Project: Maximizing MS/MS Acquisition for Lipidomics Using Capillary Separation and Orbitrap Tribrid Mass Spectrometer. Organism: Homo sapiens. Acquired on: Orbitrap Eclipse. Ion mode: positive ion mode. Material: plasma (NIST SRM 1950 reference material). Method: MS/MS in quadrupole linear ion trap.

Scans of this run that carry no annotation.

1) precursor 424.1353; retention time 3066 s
1) 57.0880 57
2) 73.0810 55
3) 88.9981 90
4) 98.9720 999
5) 100.9931 88
6) 133.0881 93
7) 157.0411 49
8) 239.1610 49
9) 255.0140 63
10) 285.1761 48
11) 353.7260 327
12) 354.6641 65
13) 364.3360 55
14) 382.2040 76

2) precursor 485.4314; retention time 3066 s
1) 58.9711 999
2) 120.9150 101
3) 199.1041 111
4) 202.0451 126
5) 328.2330 98
6) 356.2650 115
7) 356.8200 319
8) 357.9430 340
9) 361.0890 109
10) 373.7840 355
11) 385.2251 168
12) 401.6721 842
13) 402.1950 196
14) 429.3711 102

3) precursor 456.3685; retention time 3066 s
1) 56.9570 36
2) 70.9370 26
3) 74.0380 144
4) 85.0850 31
5) 88.0040 64
6) 102.0981 999
7) 117.0880 32
8) 231.1411 51
9) 342.9200 27
10) 356.7551 68
11) 361.1530 25
12) 400.0091 24
13) 410.4961 25
14) 414.6591 52

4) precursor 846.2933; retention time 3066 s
1) 148.9810 680
2) 166.9921 304
3) 184.0590 644
4) 221.0490 196
5) 225.0340 220
6) 239.0020 999
7) 240.0690 216
8) 243.8121 181
9) 281.2120 211
10) 294.9460 407
11) 298.9861 324
12) 369.0310 243
13) 453.6681 218
14) 575.2910 385

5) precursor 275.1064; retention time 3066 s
1) 57.0750 210
2) 69.0290 101
3) 71.0320 87
4) 94.9481 95
5) 105.0310 999
6) 107.0381 87
7) 121.0520 135
8) 123.1601 171
9) 135.1181 170
10) 173.0980 118
11) 177.1250 91
12) 197.0380 547
13) 219.1661 111
14) 257.1040 237

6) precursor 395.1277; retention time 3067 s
1) 56.9711 163
2) 85.0380 335
3) 97.0261 274
4) 102.1100 155
5) 121.0850 999
6) 142.1021 259
7) 197.0920 605
8) 225.0101 774
9) 247.1631 140
10) 301.1251 550
11) 309.1790 197
12) 335.7201 142
13) 352.9520 158
14) 354.7851 284

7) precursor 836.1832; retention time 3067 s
1) 102.0820 864
2) 184.0031 999
3) 185.1170 165
4) 216.2490 98
5) 239.0911 159
6) 240.9710 97
7) 355.0770 99
8) 356.0470 362
9) 357.1500 276
10) 361.7850 102
11) 417.9231 102
12) 523.8040 156
13) 550.9791 226
14) 582.9020 370

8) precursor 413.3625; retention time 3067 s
1) 57.0010 627
2) 71.0351 506
3) 74.0760 341
4) 85.0741 571
5) 87.0231 309
6) 88.0901 506
7) 111.0231 921
8) 129.1510 999
9) 203.0290 433
10) 266.9410 416
11) 336.2991 366
12) 354.6931 519
13) 355.8451 509
14) 358.0230 362

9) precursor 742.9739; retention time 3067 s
1) 383.7810 160
2) 411.3910 123
3) 411.8220 317
4) 425.7170 120
5) 453.8470 373
6) 468.8521 285
7) 495.7960 655
8) 510.7220 427
9) 511.1300 469
10) 524.8820 128
11) 537.8580 764
12) 577.7120 183
13) 619.8831 999
14) 742.9821 586

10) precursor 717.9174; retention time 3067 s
1) 184.0190 270
2) 386.6770 497
3) 400.9020 299
4) 428.8780 904
5) 442.8050 303
6) 443.6960 340
7) 485.9320 384
8) 495.7870 519
9) 512.9070 999
10) 523.9410 869
11) 544.9091 349
12) 565.8210 434
13) 580.8370 639
14) 607.9631 455

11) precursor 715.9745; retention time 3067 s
1) 356.7380 227
2) 384.7550 786
3) 399.7790 401
4) 400.6931 184
5) 426.8280 800
6) 468.9330 855
7) 483.7581 391
8) 510.8160 999
9) 514.9260 490
10) 542.9760 363
11) 564.7761 177
12) 578.9371 522
13) 591.9780 246
14) 606.0500 449

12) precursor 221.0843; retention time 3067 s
1) 44.9311 30
2) 57.0190 39
3) 73.0751 264
4) 74.0461 34
5) 74.9700 123
6) 89.0081 28
7) 91.0610 251
8) 93.0870 121
9) 121.0690 30
10) 139.1200 28
11) 148.9731 999
12) 163.0910 28
13) 177.0041 54
14) 209.0210 85

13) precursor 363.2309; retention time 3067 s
1) 56.9560 329
2) 60.0331 42
3) 99.0350 24
4) 149.0081 999
5) 195.0080 28
6) 251.0210 87
7) 275.2310 21
8) 307.0980 32
9) 345.1190 31

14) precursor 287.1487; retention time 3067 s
1) 54.9501 459
2) 56.9530 398
3) 62.9591 330
4) 68.9850 900
5) 71.0471 248
6) 72.9120 259
7) 107.0220 313
8) 109.1270 283
9) 111.1390 999
10) 123.0380 219
11) 149.1270 367
12) 160.9970 486
13) 213.0150 237
14) 268.9740 429

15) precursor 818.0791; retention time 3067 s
1) 184.0880 999
2) 184.9680 261
3) 356.9840 274
4) 384.7540 164
5) 426.8290 171
6) 429.1570 166
7) 453.6780 163
8) 468.8190 272
9) 510.8860 189
10) 525.9431 200
11) 526.9470 221
12) 552.9221 636
13) 584.9840 149
14) 803.0341 156

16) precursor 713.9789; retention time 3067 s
1) 354.8660 228
2) 382.7780 622
3) 424.7990 503
4) 425.1920 204
5) 466.8060 592
6) 470.8300 219
7) 481.9140 223
8) 508.8630 999
9) 512.9901 203
10) 540.8640 267
11) 562.9091 182
12) 576.9700 418
13) 590.0521 152
14) 604.0671 360

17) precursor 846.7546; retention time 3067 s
1) 88.0371 177
2) 95.0460 270
3) 97.0480 220
4) 109.0710 231
5) 184.0750 566
6) 547.4750 553
7) 548.0010 352
8) 549.4771 999
9) 551.3990 140
10) 573.4810 561
11) 574.0980 157
12) 575.5310 757
13) 582.3050 182
14) 591.2480 140

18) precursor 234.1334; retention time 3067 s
1) 56.9571 999
2) 81.0120 33
3) 95.0490 35
4) 101.0240 56
5) 107.1140 29
6) 109.0610 40
7) 119.1460 31
8) 123.0440 66
9) 161.1080 34
10) 175.1080 24
11) 177.0580 24
12) 179.0580 979
13) 217.1470 66
14) 218.0710 25

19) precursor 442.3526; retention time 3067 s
1) 58.9981 275
2) 88.0861 999
3) 99.0030 279
4) 99.9380 161
5) 102.0760 219
6) 117.0010 89
7) 142.0080 37
8) 266.2660 44
9) 342.0100 58
10) 352.3240 48
11) 356.6891 85
12) 357.1890 35
13) 372.8430 59
14) 407.1060 43

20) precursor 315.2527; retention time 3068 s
1) 80.9800 612
2) 85.0471 602
3) 101.9690 722
4) 121.0181 379
5) 122.0960 678
6) 139.0630 674
7) 140.1080 453
8) 148.9810 412
9) 149.9870 545
10) 176.0131 487
11) 203.0781 849
12) 204.1330 999
13) 216.0721 464
14) 260.1420 467

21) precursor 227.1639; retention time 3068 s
1) 54.9930 999
2) 72.9790 189
3) 83.0510 504

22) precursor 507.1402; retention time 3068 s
1) 88.0970 534
2) 123.0600 999
3) 124.1100 536
4) 155.9611 163
5) 353.8070 479
6) 381.9500 916
7) 397.4000 164
8) 423.8710 216
9) 455.0020 206
10) 465.8990 279
11) 479.9711 226
12) 489.7390 158
13) 491.3681 169
14) 497.7701 158

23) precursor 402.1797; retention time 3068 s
1) 57.0400 999
2) 71.0871 824
3) 99.0810 593
4) 102.0970 696
5) 149.0290 809
6) 224.0811 721
7) 226.1450 732
8) 227.0570 679
9) 241.0611 739
10) 284.7420 391
11) 297.9420 520
12) 298.2820 402
13) 300.0070 458
14) 300.9971 429

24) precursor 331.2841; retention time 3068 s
1) 54.9310 93
2) 56.9850 103
3) 70.9700 111
4) 73.0260 120
5) 81.0640 59
6) 89.1150 44
7) 91.0410 105
8) 98.9631 999
9) 108.0251 81
10) 117.1090 86
11) 141.9630 45
12) 148.8931 60
13) 229.1450 75
14) 271.0550 67

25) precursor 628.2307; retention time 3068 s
1) 176.9920 234
2) 221.1780 611
3) 222.0231 398
4) 223.1101 363
5) 226.9190 537
6) 228.8910 308
7) 239.1860 433
8) 240.1670 286
9) 241.0741 443
10) 297.0471 363
11) 298.8980 254
12) 355.0911 999
13) 373.1901 486
14) 516.4580 270

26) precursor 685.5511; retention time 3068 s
1) 73.0391 204
2) 167.0290 187
3) 221.0591 157
4) 284.9021 151
5) 285.2271 141
6) 354.9261 254
7) 355.3130 169
8) 356.0331 392
9) 359.0951 682
10) 359.9510 327
11) 360.3260 263
12) 429.0001 192
13) 430.0431 632
14) 570.5961 999

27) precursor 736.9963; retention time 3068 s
1) 74.0421 122
2) 88.0870 124
3) 102.0841 999
4) 384.8520 309
5) 400.8000 117
6) 426.7360 252
7) 441.9430 99
8) 468.8121 119
9) 510.8460 369
10) 525.9131 219
11) 552.8491 579
12) 584.8340 132
13) 658.7031 88
14) 659.2100 115

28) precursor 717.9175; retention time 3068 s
1) 184.1630 624
2) 428.8750 782
3) 443.6690 299
4) 485.7580 374
5) 486.1431 292
6) 486.9831 314
7) 496.6950 392
8) 513.7910 776
9) 524.7860 999
10) 538.9321 500
11) 545.8730 427
12) 553.0750 332
13) 566.9350 368
14) 701.9570 365

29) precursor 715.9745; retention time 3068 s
1) 385.9631 226
2) 427.8440 789
3) 442.7251 235
4) 469.6880 253
5) 470.0011 381
6) 484.6640 414
7) 494.9110 230
8) 511.4831 259
9) 511.9041 999
10) 515.8990 350
11) 544.0430 245
12) 564.8510 242
13) 580.0170 401
14) 606.8690 326

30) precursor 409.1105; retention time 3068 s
1) 69.0400 87
2) 71.0210 66
3) 83.0701 91
4) 100.9611 141
5) 102.1311 153
6) 121.1571 90
7) 228.9911 874
8) 238.9891 93
9) 242.9080 66
10) 271.0400 877
11) 352.9350 89
12) 356.7140 186
13) 377.8330 62
14) 409.1071 999

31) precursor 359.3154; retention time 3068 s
1) 56.9520 89
2) 71.0230 105
3) 81.0330 45
4) 83.1160 38
5) 85.0720 29
6) 90.9550 71
7) 97.0650 76
8) 98.9840 999
9) 100.0120 358
10) 177.0910 76
11) 226.2600 33
12) 269.0470 79
13) 270.0961 219
14) 341.2910 99

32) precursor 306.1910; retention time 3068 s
1) 56.9721 124
2) 71.0100 54
3) 73.0640 165
4) 88.0870 466
5) 99.0600 999
6) 111.0960 35
7) 113.0470 54
8) 133.0431 40
9) 179.1371 45
10) 245.9990 52
11) 250.3010 35
12) 264.1070 37
13) 269.8510 41
14) 288.1091 34

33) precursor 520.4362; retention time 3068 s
1) 88.0971 164
2) 102.0760 999
3) 159.0940 28
4) 166.8770 37
5) 184.0820 208
6) 239.0470 26
7) 264.2760 47
8) 299.3210 54
9) 300.1360 34
10) 382.3520 26
11) 383.2990 31
12) 446.2910 27
13) 502.2941 33
14) 502.6890 34

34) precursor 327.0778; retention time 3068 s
1) 56.8991 61
2) 73.0300 99
3) 87.9500 28
4) 90.0561 33
5) 91.0460 88
6) 98.9071 140
7) 123.0271 29
8) 221.0831 897
9) 225.0140 441
10) 227.0031 72
11) 234.0061 54
12) 238.9850 999
13) 240.0511 37
14) 310.1271 32

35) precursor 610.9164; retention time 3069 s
1) 72.9351 76
2) 221.0380 92
3) 239.1470 127
4) 257.1530 79
5) 284.9420 119
6) 298.9801 127
7) 355.0930 480
8) 356.1620 999
9) 384.9190 51
10) 414.9430 67
11) 420.0070 80
12) 426.8701 120
13) 468.8080 54
14) 510.9680 103

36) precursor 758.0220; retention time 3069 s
1) 73.0130 116
2) 149.0580 204
3) 166.9871 118
4) 184.0790 698
5) 239.0710 104
6) 280.9900 142
7) 298.9861 999
8) 355.0901 320
9) 358.9440 363
10) 414.9680 190
11) 415.2740 115
12) 429.0150 170
13) 503.1130 109
14) 552.9110 167

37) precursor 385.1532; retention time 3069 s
1) 72.9540 229
2) 149.0790 349
3) 167.0360 255
4) 221.0730 389
5) 223.1190 450
6) 225.0390 754
7) 226.0760 308
8) 226.9491 999
9) 239.0431 495
10) 241.0630 343
11) 297.1270 249
12) 299.1730 194
13) 301.1680 182
14) 358.9641 182

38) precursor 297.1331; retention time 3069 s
1) 54.9530 229
2) 56.9240 206
3) 69.0020 124
4) 73.0251 217
5) 81.0150 155
6) 83.0900 98
7) 91.0070 268
8) 97.1350 111
9) 225.0611 339
10) 226.0970 152
11) 227.0190 999
12) 229.0360 130
13) 281.0790 81
14) 282.8650 89

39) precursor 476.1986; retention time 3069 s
1) 88.0260 976
2) 142.0720 999
3) 151.0691 560
4) 223.1850 501
5) 224.0630 461
6) 224.9850 688
7) 225.8900 346
8) 239.2120 336
9) 240.0080 575
10) 241.0741 611
11) 242.0861 373
12) 298.0120 412
13) 371.2411 340
14) 372.0960 633

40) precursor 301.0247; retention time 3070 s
1) 99.0120 195
2) 111.0651 212
3) 112.9840 258
4) 133.0121 219
5) 173.1800 178
6) 201.0170 212
7) 211.0270 374
8) 216.1231 179
9) 218.8651 476
10) 227.2360 217
11) 244.9270 259
12) 255.0610 999
13) 259.1620 316
14) 282.9741 261

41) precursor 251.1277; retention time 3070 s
1) 56.9741 114
2) 58.9831 999
3) 95.0680 123
4) 99.0300 226
5) 105.0681 35
6) 117.0570 42
7) 120.0891 68
8) 149.0090 293
9) 153.0030 61
10) 163.0371 29
11) 177.0270 47
12) 181.0590 29
13) 205.2170 30
14) 233.0880 80

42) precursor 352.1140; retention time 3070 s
1) 73.9940 23
2) 87.9930 33
3) 98.9790 999
4) 101.0790 50
5) 102.1040 106
6) 103.0800 42
7) 112.9361 25
8) 232.2470 20
9) 292.2470 34

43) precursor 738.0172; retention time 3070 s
1) 102.0780 999
2) 103.0701 77
3) 357.7361 94
4) 386.0710 63
5) 415.0540 73
6) 427.9820 105
7) 441.4911 68
8) 469.8540 167
9) 511.8391 139
10) 526.9111 122
11) 552.9921 73
12) 554.0291 227
13) 586.0200 115
14) 660.1071 111

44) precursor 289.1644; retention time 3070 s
1) 54.9570 216
2) 57.0090 116
3) 88.1061 170
4) 97.0000 130
5) 99.0780 999
6) 121.1030 343
7) 132.9841 112
8) 135.1570 129
9) 149.1160 125
10) 179.0610 98
11) 205.1270 103
12) 219.2731 96
13) 229.0021 258
14) 270.8780 153

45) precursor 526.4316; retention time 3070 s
1) 88.1151 174
2) 89.0520 591
3) 100.1050 999
4) 133.0650 552
5) 177.0660 222
6) 202.0450 162
7) 239.1751 165
8) 245.2470 120
9) 257.2300 117
10) 283.2390 117
11) 327.1950 529
12) 453.3921 128
13) 466.0210 119
14) 509.4550 161

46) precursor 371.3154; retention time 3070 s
1) 73.0781 841
2) 75.0161 241
3) 91.0670 685
4) 93.0270 148
5) 111.0800 255
6) 129.0880 223
7) 146.9341 146
8) 149.1061 181
9) 285.0690 576
10) 287.0450 999
11) 300.9940 162
12) 355.1810 263
13) 357.1060 517
14) 359.7900 270

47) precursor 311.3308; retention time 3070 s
1) 56.9540 72
2) 68.9290 35
3) 71.0600 31
4) 73.0140 160
5) 83.0420 28
6) 91.0190 174
7) 97.0661 24
8) 102.0960 21
9) 221.1631 776
10) 225.0190 417
11) 226.8270 34
12) 227.1431 43
13) 238.9810 999

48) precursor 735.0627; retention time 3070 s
1) 74.1000 90
2) 88.0380 152
3) 102.1230 999
4) 183.9240 99
5) 354.7391 128
6) 439.9091 83
7) 440.4821 80
8) 508.8660 209
9) 509.2010 96
10) 523.8701 256
11) 524.3190 86
12) 551.0490 432
13) 582.9930 98
14) 656.9030 159

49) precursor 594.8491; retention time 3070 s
1) 356.9110 572
2) 357.7640 340
3) 401.0330 392
4) 402.0280 371
5) 416.2241 446
6) 428.7350 525
7) 429.0960 270
8) 442.8000 999
9) 443.3870 534
10) 470.9760 352
11) 480.9081 282
12) 484.9230 249
13) 498.7470 371
14) 512.7700 360

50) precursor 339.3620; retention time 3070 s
1) 54.8910 338
2) 56.9860 714
3) 69.0850 823
4) 71.0051 441
5) 81.1040 412
6) 83.1000 676
7) 84.0520 322
8) 85.0520 326
9) 97.1230 999
10) 98.0690 267
11) 111.0751 406
12) 121.0940 353
13) 149.1060 274
14) 304.2671 558

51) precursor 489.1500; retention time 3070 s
1) 73.0221 340
2) 74.0550 455
3) 102.1301 195
4) 105.0830 984
5) 122.9700 801
6) 238.1501 161
7) 366.9520 198
8) 393.2531 189
9) 400.7730 263
10) 401.1950 431
11) 411.2250 999
12) 418.8850 801
13) 444.9360 264
14) 461.3570 339

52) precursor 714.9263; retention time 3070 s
1) 121.0401 224
2) 355.7931 768
3) 383.8780 579
4) 425.9561 751
5) 441.0880 305
6) 467.8011 999
7) 482.8541 306
8) 509.8800 724
9) 520.8621 289
10) 541.7811 228
11) 562.9540 263
12) 577.9091 830
13) 590.8690 388
14) 605.0630 501

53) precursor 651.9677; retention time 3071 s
1) 264.2180 69
2) 383.8350 253
3) 398.7630 60
4) 425.6920 158
5) 426.0940 125
6) 440.7520 147
7) 467.8370 478
8) 482.8040 137
9) 509.8900 438
10) 510.3460 78
11) 524.9300 301
12) 551.9890 999
13) 556.9211 108
14) 584.0050 268

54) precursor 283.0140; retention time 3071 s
1) 54.9450 101
2) 88.0891 354
3) 142.0341 999

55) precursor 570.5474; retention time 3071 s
1) 69.0290 414
2) 71.0930 631
3) 81.0570 561
4) 83.0320 473
5) 85.0100 582
6) 89.0641 282
7) 95.0981 999
8) 97.0880 255
9) 102.0180 260
10) 109.1031 490
11) 123.0730 301
12) 133.1140 226
13) 225.2801 426
14) 272.1651 785

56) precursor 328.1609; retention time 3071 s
1) 57.0890 51
2) 71.0900 34
3) 72.9620 102
4) 91.0810 107
5) 95.0050 30
6) 98.9210 144
7) 221.1260 901
8) 224.8460 147
9) 225.1871 130
10) 226.7760 35
11) 229.1421 33
12) 233.1441 27
13) 239.1051 999
14) 265.1291 25

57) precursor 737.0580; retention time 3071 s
1) 103.0120 246
2) 356.6940 203
3) 384.7361 445
4) 426.8090 536
5) 468.8730 218
6) 483.7610 293
7) 510.8010 401
8) 511.1960 300
9) 525.8160 444
10) 526.1260 165
11) 552.9921 999
12) 584.9800 285
13) 616.9580 152
14) 658.7870 192

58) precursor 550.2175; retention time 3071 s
1) 221.0540 42
2) 222.9790 37
3) 227.1220 67
4) 238.9880 51
5) 240.0860 51
6) 241.0960 63
7) 297.0011 38
8) 356.7600 334
9) 372.1880 43
10) 383.6960 72
11) 384.7570 999
12) 426.8510 597
13) 468.8560 362
14) 510.9150 151

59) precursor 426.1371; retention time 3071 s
1) 70.9911 110
2) 81.0650 22
3) 97.1120 31
4) 121.0820 112
5) 139.0820 257
6) 149.0500 26
7) 157.0510 25
8) 167.0820 21
9) 185.0791 207
10) 203.1891 999
11) 356.7500 64
12) 384.7930 22

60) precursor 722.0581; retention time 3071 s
1) 410.6801 572
2) 486.8100 463
3) 487.8630 563
4) 498.6900 598
5) 514.7811 524
6) 515.7510 420
7) 519.4650 470
8) 526.6040 910
9) 526.9050 757
10) 568.9070 999
11) 582.7850 457
12) 657.0000 539
13) 665.1700 434
14) 692.9590 455

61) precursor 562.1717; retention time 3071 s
1) 88.0031 999
2) 238.8520 126
3) 269.0251 197
4) 274.0690 116
5) 383.6590 155
6) 385.7460 144
7) 397.8951 202
8) 403.7501 129
9) 406.9920 116
10) 477.4320 130
11) 477.8421 117
12) 480.0430 119
13) 509.3020 134
14) 520.2280 216

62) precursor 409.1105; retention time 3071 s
1) 57.0580 430
2) 84.0280 431
3) 142.8841 337
4) 228.7500 399
5) 230.0411 878
6) 271.0940 315
7) 272.1041 999
8) 289.8920 498
9) 305.0640 350
10) 350.0461 599
11) 354.0470 494
12) 358.0390 366
13) 382.2710 607
14) 391.9301 401

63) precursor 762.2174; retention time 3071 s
1) 102.0180 499
2) 150.0560 31
3) 184.0021 999
4) 185.0150 153
5) 186.1690 102
6) 202.1240 30
7) 301.0020 38
8) 357.0560 62
9) 358.7160 30
10) 416.0350 35
11) 441.2180 30
12) 497.3660 37
13) 555.5380 35
14) 581.1680 35

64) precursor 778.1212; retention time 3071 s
1) 102.1380 427
2) 386.9010 335
3) 428.7281 678
4) 444.0870 340
5) 470.9070 999
6) 497.7851 229
7) 512.6910 355
8) 513.0920 995
9) 516.8340 739
10) 544.9620 776
11) 555.0120 312
12) 580.9330 492
13) 608.0200 633
14) 717.9530 912

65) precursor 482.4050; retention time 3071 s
1) 56.9360 185
2) 70.9401 374
3) 88.0251 361
4) 89.1041 999
5) 133.0660 794
6) 142.0471 387
7) 177.0921 449
8) 184.0270 271
9) 194.9881 193
10) 211.0160 230
11) 282.8700 244
12) 283.2270 520
13) 354.8811 444
14) 465.3761 205

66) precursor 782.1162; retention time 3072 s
1) 86.1200 47
2) 124.9130 25
3) 183.9870 999
4) 384.8040 22
5) 468.8941 48
6) 510.9620 75
7) 525.8810 57
8) 553.0010 185
9) 557.5941 22
10) 584.9910 100

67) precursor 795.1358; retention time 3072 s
1) 103.0581 998
2) 184.0840 702
3) 415.7021 347
4) 425.7030 945
5) 467.9700 434
6) 510.0830 806
7) 525.0400 494
8) 551.7131 999
9) 552.1490 759
10) 582.9490 275
11) 583.9260 773
12) 587.9000 308
13) 651.6400 306
14) 777.2480 446

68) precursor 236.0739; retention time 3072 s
1) 56.9420 868
2) 58.0310 406
3) 58.9200 148
4) 76.9840 113
5) 95.0610 617
6) 104.0720 121
7) 104.9270 149
8) 107.1460 153
9) 140.9751 764
10) 159.0940 132
11) 179.1270 377
12) 180.1021 922
13) 218.0211 137
14) 219.0930 999

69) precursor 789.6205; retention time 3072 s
1) 124.9710 43
2) 184.0571 999
3) 185.0650 214
4) 185.9630 106

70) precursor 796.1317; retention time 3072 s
1) 88.0460 32
2) 102.1040 999
3) 103.0580 132
4) 183.9731 29
5) 301.0441 30
6) 485.8250 24
7) 512.9180 34
8) 527.9540 62
9) 554.1460 22
10) 555.0110 236
11) 558.9001 24
12) 584.9420 23
13) 586.9080 97
14) 740.5850 22

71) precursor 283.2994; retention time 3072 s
1) 54.9520 110
2) 88.0861 392
3) 142.0070 999

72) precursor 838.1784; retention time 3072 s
1) 88.0120 125
2) 184.0580 356
3) 384.8370 114
4) 426.8370 141
5) 468.7690 216
6) 511.0840 113
7) 526.0220 223
8) 553.0020 999
9) 557.9300 112
10) 584.9011 452
11) 590.5251 139
12) 597.9871 133
13) 678.1541 180
14) 791.4520 166

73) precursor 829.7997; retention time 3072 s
1) 83.0181 52
2) 85.1190 29
3) 95.0670 68
4) 97.1110 29
5) 135.1500 35
6) 184.0551 287
7) 272.2090 106
8) 342.8040 35
9) 523.4241 630
10) 523.9280 47
11) 570.5450 999
12) 571.0460 109
13) 770.5480 41
14) 811.8180 30

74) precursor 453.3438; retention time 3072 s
1) 82.0620 34
2) 100.0730 87
3) 102.1220 528
4) 209.1340 105
5) 210.1761 104
6) 226.1330 86
7) 227.1490 43
8) 237.0400 34
9) 257.0610 36
10) 326.1040 39
11) 336.2501 151
12) 394.1471 48
13) 411.3880 44
14) 435.3250 999

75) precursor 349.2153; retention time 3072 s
1) 57.0381 104
2) 88.0300 230
3) 95.1191 39
4) 98.9820 46
5) 102.0920 999
6) 113.0010 42
7) 147.1201 466
8) 148.9110 81
9) 162.9930 33
10) 213.1970 60
11) 228.9630 180
12) 261.1630 33
13) 270.9530 61
14) 331.3331 54

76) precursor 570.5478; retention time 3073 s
1) 67.0360 395
2) 70.9590 608
3) 81.1150 283
4) 85.0901 525
5) 95.0280 999
6) 102.1290 285
7) 121.0270 354
8) 123.1121 344
9) 135.0910 383
10) 225.1490 394
11) 254.1751 507
12) 255.3011 312
13) 379.0780 323
14) 466.3461 276

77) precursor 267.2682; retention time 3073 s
1) 56.9610 999
2) 69.0050 317
3) 71.0880 184
4) 81.0260 265
5) 85.0831 168
6) 95.0291 326
7) 97.0471 326
8) 99.0960 228
9) 109.1490 293
10) 137.1180 179
11) 149.0550 227
12) 151.1380 207
13) 165.0500 170
14) 225.0540 194

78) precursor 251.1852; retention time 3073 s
1) 56.9910 438
2) 58.9440 999
3) 59.9451 548
4) 88.0920 201
5) 100.9531 210
6) 149.0751 247
7) 150.0770 262
8) 192.0450 258
9) 196.1500 259
10) 210.2660 176
11) 224.0470 337
12) 233.8410 233
13) 234.2130 286
14) 235.1220 664

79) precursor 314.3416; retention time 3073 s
1) 54.9350 729
2) 56.9791 82
3) 79.0070 38
4) 81.1080 412
5) 90.9781 999
6) 92.0701 609
7) 99.1081 103
8) 100.0910 27
9) 148.9841 491
10) 149.9660 315
11) 153.0220 41
12) 224.0471 22
13) 225.0640 921
14) 226.0270 40

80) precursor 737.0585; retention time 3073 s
1) 88.0630 637
2) 427.8541 355
3) 468.8061 365
4) 469.9710 278
5) 511.8510 966
6) 526.9090 341
7) 541.2680 257
8) 552.9190 383
9) 553.9421 999
10) 585.8160 345
11) 594.0861 251
12) 620.0521 310
13) 620.8730 248
14) 705.5170 286

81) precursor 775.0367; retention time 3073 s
1) 314.3360 469
2) 315.2950 999
3) 382.7020 131
4) 383.7420 172
5) 425.7490 286
6) 426.1480 207
7) 467.7780 300
8) 510.0550 688
9) 513.7610 359
10) 541.8190 323
11) 551.9681 147
12) 591.0400 203
13) 605.0161 398
14) 715.0861 153

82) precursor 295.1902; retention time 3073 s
1) 57.0011 66
2) 72.9690 198
3) 91.0051 236
4) 221.1210 25
5) 225.0160 999
6) 227.0430 152
7) 228.9971 24
8) 295.1890 30

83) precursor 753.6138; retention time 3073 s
1) 86.0140 43
2) 183.9810 999
3) 185.0570 250
4) 186.1330 111
5) 382.8380 31
6) 397.6941 26
7) 424.8830 21
8) 523.7131 29
9) 550.8540 24
10) 551.3271 43
11) 570.5270 45
12) 695.3850 22
13) 696.5540 31

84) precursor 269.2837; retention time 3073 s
1) 54.9870 338
2) 57.0421 121
3) 69.0311 66
4) 71.0590 43
5) 81.0430 45
6) 83.0400 77
7) 95.1310 27
8) 97.0560 41
9) 98.9670 999
10) 111.0331 37
11) 125.1040 55
12) 195.1241 33
13) 213.1380 54
14) 251.1131 35

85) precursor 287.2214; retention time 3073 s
1) 54.9980 196
2) 56.9370 196
3) 62.8950 254
4) 68.9690 805
5) 80.9780 198
6) 95.0900 254
7) 99.0561 999
8) 111.0890 751
9) 124.9830 160
10) 133.1300 272
11) 135.1530 229
12) 147.1320 217
13) 175.0860 180
14) 269.2001 311

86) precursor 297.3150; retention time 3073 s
1) 54.9140 373
2) 56.9941 322
3) 68.9471 159
4) 70.9780 102
5) 73.0041 275
6) 74.9860 121
7) 80.9080 161
8) 83.1090 116
9) 91.0090 243
10) 225.0220 362
11) 226.0540 273
12) 227.0520 999
13) 229.0400 243
14) 282.9700 197

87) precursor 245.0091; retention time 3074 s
1) 54.9180 472
2) 55.9761 314
3) 57.0550 287
4) 68.9831 184
5) 83.0480 559
6) 84.0090 598
7) 99.0720 999
8) 118.9510 613
9) 123.0970 207
10) 133.1211 228
11) 144.9580 219
12) 161.0780 452
13) 162.9960 353
14) 227.2170 220

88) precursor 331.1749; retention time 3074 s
1) 56.9470 120
2) 71.0050 116
3) 80.9391 144
4) 90.9910 169
5) 92.0080 60
6) 95.1191 99
7) 98.9940 999
8) 101.9830 67
9) 107.9980 76
10) 148.9861 109
11) 228.9970 227
12) 270.8900 175
13) 271.2680 101
14) 313.1750 202

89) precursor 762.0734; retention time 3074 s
1) 102.1240 999
2) 121.1460 75
3) 166.9220 105
4) 184.0401 440
5) 184.9521 101
6) 202.1160 63
7) 236.8740 65
8) 299.1551 99
9) 354.8611 154
10) 425.9610 71
11) 505.0471 104
12) 607.7110 63
13) 661.7920 68
14) 744.1950 82

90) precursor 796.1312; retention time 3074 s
1) 103.0930 999
2) 184.0990 741
3) 283.1360 234
4) 296.0110 214
5) 528.9230 469
6) 538.3480 267
7) 555.9520 995
8) 559.3311 387
9) 588.0360 418
10) 589.8881 247
11) 618.7060 287
12) 620.8650 204
13) 739.4030 247
14) 781.6901 261

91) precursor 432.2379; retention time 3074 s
1) 68.8821 82
2) 73.0260 42
3) 73.9571 116
4) 96.9581 65
5) 98.9270 55
6) 102.1101 114
7) 118.9800 999
8) 134.9660 283
9) 142.9691 42
10) 147.0870 54
11) 229.2020 46
12) 361.0571 55
13) 361.8681 166
14) 415.2341 62
